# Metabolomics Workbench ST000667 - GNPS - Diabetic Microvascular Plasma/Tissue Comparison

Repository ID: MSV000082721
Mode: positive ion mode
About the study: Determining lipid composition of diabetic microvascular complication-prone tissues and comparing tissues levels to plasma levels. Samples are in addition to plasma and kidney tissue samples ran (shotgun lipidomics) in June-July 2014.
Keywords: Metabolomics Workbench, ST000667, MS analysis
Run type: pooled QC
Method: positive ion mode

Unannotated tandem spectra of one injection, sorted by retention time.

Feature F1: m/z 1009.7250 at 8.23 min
184.0733|13.1; 815.6903|100.0; 844.6779|9.6; 1009.7176|23.5

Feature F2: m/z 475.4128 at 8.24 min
57.0735|4.2; 71.0883|5.0; 107.0477|48.0; 121.0619|4.1; 149.0585|100.0; 163.1078|24.8; 167.0690|38.5; 205.1165|16.6; 419.3484|77.1; 475.4120|19.5

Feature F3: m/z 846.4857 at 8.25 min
124.9993|3.4; 184.0723|100.0; 185.0753|22.1; 186.0766|5.6; 264.2664|8.1; 265.2705|2.7; 619.6146|3.2; 630.6104|11.5; 631.6169|18.4; 648.6219|12.5; 649.6265|21.3; 661.6064|5.3; 667.6382|2.1; 810.6726|28.0; 811.6796|72.9; 828.6838|11.8; 829.6885|40.3; 843.9714|2.8; 844.6689|2.6

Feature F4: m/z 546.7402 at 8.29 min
219.1698|14.3; 276.1637|8.0; 276.1733|52.2; 417.3243|19.7; 529.4529|100.0; 529.4772|94.5

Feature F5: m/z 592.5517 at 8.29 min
59.0637|25.8; 59.0729|4.9; 60.0640|11.2; 534.3494|100.0

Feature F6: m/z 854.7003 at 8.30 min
184.0723|2.7; 264.2662|6.6; 290.2828|3.2; 644.6314|5.5; 656.6289|27.4; 658.6510|4.1; 674.6396|37.4; 836.6890|100.0; 844.6780|2.5; 845.6750|2.8; 846.6891|4.9; 854.6936|63.5

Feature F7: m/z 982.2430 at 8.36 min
223.0647|1.1; 267.0005|1.8; 281.0518|4.1; 285.0095|0.8; 297.0791|1.6; 299.0627|1.1; 341.0179|4.5; 355.0674|15.4; 359.0308|1.0; 371.1002|19.6; 415.0312|0.6; 429.0881|7.9; 445.1168|11.2; 503.0996|1.3; 519.1375|2.9; 982.2474|100.0

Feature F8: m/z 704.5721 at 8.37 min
95.0859|1.1; 163.1453|1.9; 261.2277|1.8; 263.2402|2.4; 317.2498|2.0; 337.2650|1.2; 339.2922|1.2; 405.2998|15.4; 407.3141|50.4; 409.3256|13.8; 433.3253|1.5; 525.4658|1.1; 543.4771|1.5; 571.4789|1.6; 599.4973|32.5; 669.5427|3.8; 687.5329|6.5; 687.5522|8.0; 704.5782|100.0

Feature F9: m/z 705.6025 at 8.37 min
59.0625|7.5; 244.2104|2.2; 262.2226|2.3; 340.2964|4.4; 405.3015|11.5; 406.2940|13.7; 407.3127|39.9; 408.3163|41.1; 409.3234|14.5; 409.3407|2.9; 410.3354|22.2; 599.4960|26.6; 600.5022|100.0; 688.5569|22.1; 703.3288|2.5

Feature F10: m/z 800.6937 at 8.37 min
266.2867|3.2; 284.2881|3.9; 467.3702|4.3; 602.6013|3.7; 620.6234|66.9; 636.5845|3.2; 638.5995|2.4; 638.6413|100.0; 782.6278|5.1; 800.6877|92.8

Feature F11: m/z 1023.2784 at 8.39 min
59.0625|6.4; 184.0745|100.0; 185.0762|3.1; 195.0362|8.6; 687.6080|4.0; 828.6329|4.4; 829.7078|13.2; 1023.2764|95.4

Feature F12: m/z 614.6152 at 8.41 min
239.2365|2.7; 264.2674|37.1; 267.2671|2.6; 313.2730|54.4; 327.2854|6.4; 341.3030|55.2; 579.5311|100.0; 597.5379|2.0; 614.6206|44.3

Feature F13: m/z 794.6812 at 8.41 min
252.2677|1.5; 264.2682|17.8; 282.2787|1.7; 368.3868|0.9; 444.3285|0.5; 602.6166|1.6; 614.6180|11.8; 616.6321|3.1; 632.6286|5.9; 792.1435|0.6; 794.6776|100.0

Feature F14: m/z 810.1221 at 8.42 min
264.2642|5.7; 519.4402|31.7; 520.4396|11.9; 520.4575|29.7; 548.4585|18.3; 550.4855|12.2; 647.6505|4.4; 661.6082|100.0; 774.6577|62.9; 792.6768|4.9

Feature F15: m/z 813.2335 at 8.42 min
252.2677|4.2; 264.2682|37.5; 265.2716|2.4; 282.2786|5.6; 368.3871|2.0; 602.6207|3.4; 614.6184|21.2; 615.6220|2.9; 616.6354|4.3; 632.6294|63.4; 633.6343|8.9; 650.6383|7.4; 794.6794|100.0; 795.6837|20.9

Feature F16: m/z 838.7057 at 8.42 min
264.2676|17.7; 640.6345|12.2; 642.6493|2.4; 658.6445|42.7; 676.6572|4.3; 820.6940|100.0; 834.6720|8.6; 838.6998|72.9

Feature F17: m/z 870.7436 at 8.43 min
59.0639|11.3; 184.0736|61.1; 264.2687|11.6; 614.6192|11.6; 632.6297|46.4; 650.6396|7.8; 794.6811|100.0; 812.6929|29.1; 867.8998|8.1

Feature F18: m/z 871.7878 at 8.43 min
59.0638|13.8; 184.0739|69.2; 185.0760|9.7; 264.2686|7.5; 265.2712|3.9; 615.6219|9.1; 632.6293|9.3; 633.6343|37.5; 651.6464|5.4; 794.6830|8.6; 795.6847|100.0; 813.6956|30.0; 868.9240|8.9

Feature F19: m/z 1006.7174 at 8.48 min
116.9697|1.8; 195.0346|20.4; 264.2658|3.4; 330.2777|3.0; 331.2811|3.0; 463.2175|3.6; 535.3149|10.7; 562.5181|0.9; 579.3309|1.4; 614.6235|4.0; 632.6233|10.7; 632.6458|1.6; 638.4109|13.0; 794.6814|37.0; 812.6873|11.5; 812.7254|4.8; 831.5691|4.5; 831.6007|0.9; 843.5841|6.4; 859.6776|2.2; 865.6981|1.9; 880.6874|2.0; 886.6699|1.7; 902.6508|5.3; 902.7005|0.8; 920.6553|1.1; 944.6401|1.2; 946.5714|1.4; 946.6299|0.9; 948.7075|6.3; 948.7448|7.0; 948.7698|1.9; 962.7149|5.3; 989.7816|4.9; 1006.7190|100.0

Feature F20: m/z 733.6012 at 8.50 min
59.0623|19.0; 184.0775|1.3; 280.2627|8.7; 282.2893|1.1; 339.2903|11.9; 340.2949|1.8; 341.2997|7.0; 716.4899|2.9; 716.5280|7.8; 733.6111|100.0

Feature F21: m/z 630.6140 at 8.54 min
247.2418|1.1; 252.2675|3.1; 264.2676|47.9; 282.2771|4.0; 600.6011|2.3; 612.6036|10.8; 630.6128|100.0

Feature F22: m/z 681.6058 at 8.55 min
59.0635|5.3; 263.2358|3.1; 264.2389|2.8; 381.2990|24.3; 382.3020|29.3; 383.3130|28.6; 384.3166|33.0; 407.3134|33.5; 408.3179|47.8; 409.3281|19.5; 410.3326|31.3; 436.3495|2.7; 548.4708|4.5; 575.4968|15.3; 576.5032|100.0; 604.5364|5.3; 664.4554|2.2; 664.5534|4.6

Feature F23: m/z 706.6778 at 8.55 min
59.0632|14.0; 264.2658|1.8; 381.2909|1.1; 407.3159|0.6; 409.3328|5.9; 435.3433|8.7; 573.4808|8.8; 576.5074|0.6; 630.6144|4.8; 648.6346|1.0; 689.5607|1.9; 704.4097|1.2; 706.6779|100.0

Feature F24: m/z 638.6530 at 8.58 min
59.0643|15.5; 335.1667|4.2; 339.2950|5.7; 509.1780|7.0; 603.5162|8.6; 603.5397|25.1; 621.3085|65.3; 638.6570|100.0

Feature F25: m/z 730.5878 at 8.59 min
121.1105|0.9; 149.1318|1.0; 159.1239|0.8; 203.1768|1.7; 269.2230|1.0; 287.2357|1.4; 289.2959|2.4; 307.3010|2.4; 312.3250|1.4; 313.2491|2.8; 339.2888|30.6; 341.2882|1.8; 369.2891|0.8; 383.3107|3.9; 392.2640|1.2; 392.2884|12.5; 407.3123|2.8; 409.3307|17.6; 457.3423|4.3; 462.2922|1.3; 589.5356|1.9; 589.5693|6.7; 625.5043|3.7; 670.5001|1.5; 685.5448|8.9; 713.5106|3.7; 713.5753|2.4; 730.5804|100.0

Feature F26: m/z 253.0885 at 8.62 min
59.0634|36.6; 88.9373|3.6; 114.9528|3.3; 116.9682|70.1; 134.9783|5.8; 195.0356|100.0; 253.0887|12.4

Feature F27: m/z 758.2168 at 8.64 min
147.0657|1.6; 149.0454|1.0; 207.0296|1.0; 221.0836|3.6; 225.0409|0.6; 266.9999|0.6; 281.0498|16.6; 295.1031|0.7; 299.0597|3.2; 326.9654|1.7; 341.0184|8.9; 355.0674|6.7; 359.0263|1.5; 369.1194|0.9; 400.9883|0.5; 415.0341|7.3; 429.0870|11.9; 474.9977|0.7; 503.1027|16.7; 741.1906|0.7; 758.2161|100.0

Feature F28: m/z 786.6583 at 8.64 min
307.3001|3.0; 321.3163|3.6; 339.2931|5.2; 390.2723|6.6; 392.2877|47.8; 395.3498|100.0; 397.3622|12.5; 448.3480|6.0; 518.3534|8.4; 645.6122|36.8; 768.6167|4.8; 768.6428|2.2; 784.1116|2.1

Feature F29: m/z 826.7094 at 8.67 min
264.2665|22.9; 282.2767|2.6; 628.6307|12.5; 646.6421|46.9; 664.6499|5.3; 808.6935|100.0; 826.7040|60.3

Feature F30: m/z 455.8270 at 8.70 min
86.0939|2.1; 125.0012|2.6; 162.9433|4.9; 163.0177|4.4; 240.0280|2.4; 321.2090|100.0; 339.2203|25.0; 407.3180|32.3; 455.8296|35.0

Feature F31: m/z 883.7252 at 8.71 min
184.0728|11.2; 711.6223|7.7; 835.6115|13.5; 872.7048|100.0; 873.7053|3.4

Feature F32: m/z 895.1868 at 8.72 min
146.9818|8.2; 689.6394|24.4; 690.6437|3.5; 711.6231|74.6; 712.6251|6.3; 835.6138|100.0; 836.6210|12.7; 873.7074|3.2; 891.8101|3.3; 895.1877|18.0

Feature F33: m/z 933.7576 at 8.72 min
184.0724|5.4; 874.7078|20.1; 875.7148|100.0; 895.6891|2.6; 933.7642|27.1

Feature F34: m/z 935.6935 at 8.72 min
185.0808|2.7; 631.4489|5.7; 711.6125|2.3; 752.5637|3.1; 835.5875|3.2; 835.6225|19.4; 874.6782|2.5; 875.7036|17.7; 876.7267|6.7; 877.7217|18.3; 883.6836|2.5; 894.6878|100.0; 894.7654|3.4; 895.6914|4.3; 896.6791|2.6; 935.6849|29.2

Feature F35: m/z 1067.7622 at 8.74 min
184.0729|6.1; 872.7032|14.3; 873.7069|100.0

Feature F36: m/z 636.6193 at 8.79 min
250.2521|12.4; 252.2644|3.4; 264.2677|39.3; 282.2766|5.8; 354.3705|2.2; 588.5987|4.4; 600.5807|2.3; 600.6083|10.0; 618.6129|100.0; 636.6237|20.0

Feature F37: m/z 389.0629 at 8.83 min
116.9681|29.4; 134.9793|4.5; 152.9869|2.4; 195.0351|100.0; 371.0536|20.0; 389.0634|8.4

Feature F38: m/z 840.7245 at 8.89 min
264.2675|18.3; 282.2772|3.1; 642.6508|12.9; 655.5554|2.3; 660.6582|44.5; 678.6731|6.2; 822.7089|100.0; 840.7165|67.5

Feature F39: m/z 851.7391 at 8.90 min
59.0630|6.6; 522.4476|1.3; 522.4572|1.3; 547.4554|1.8; 548.3497|1.1; 548.4465|1.8; 548.4744|2.1; 552.4252|1.8; 561.4791|1.9; 562.4795|2.3; 562.4962|2.3; 571.4662|2.8; 575.4981|1.4; 576.5085|4.5; 577.4339|1.4; 578.4416|1.4; 578.5222|6.0; 579.4688|2.4; 579.4943|1.4; 597.4807|1.4; 604.5450|1.9; 606.4550|3.4; 687.5515|22.4; 688.5300|2.6; 689.5376|2.6; 791.5004|8.3; 800.6509|4.2; 816.6800|1.1; 816.7062|1.7; 816.7352|2.8; 818.6292|2.2; 819.6228|2.8; 833.7112|2.3; 834.6691|5.1; 834.7050|2.5; 851.7368|100.0

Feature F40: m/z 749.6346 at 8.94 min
59.0633|25.3; 749.6302|100.0
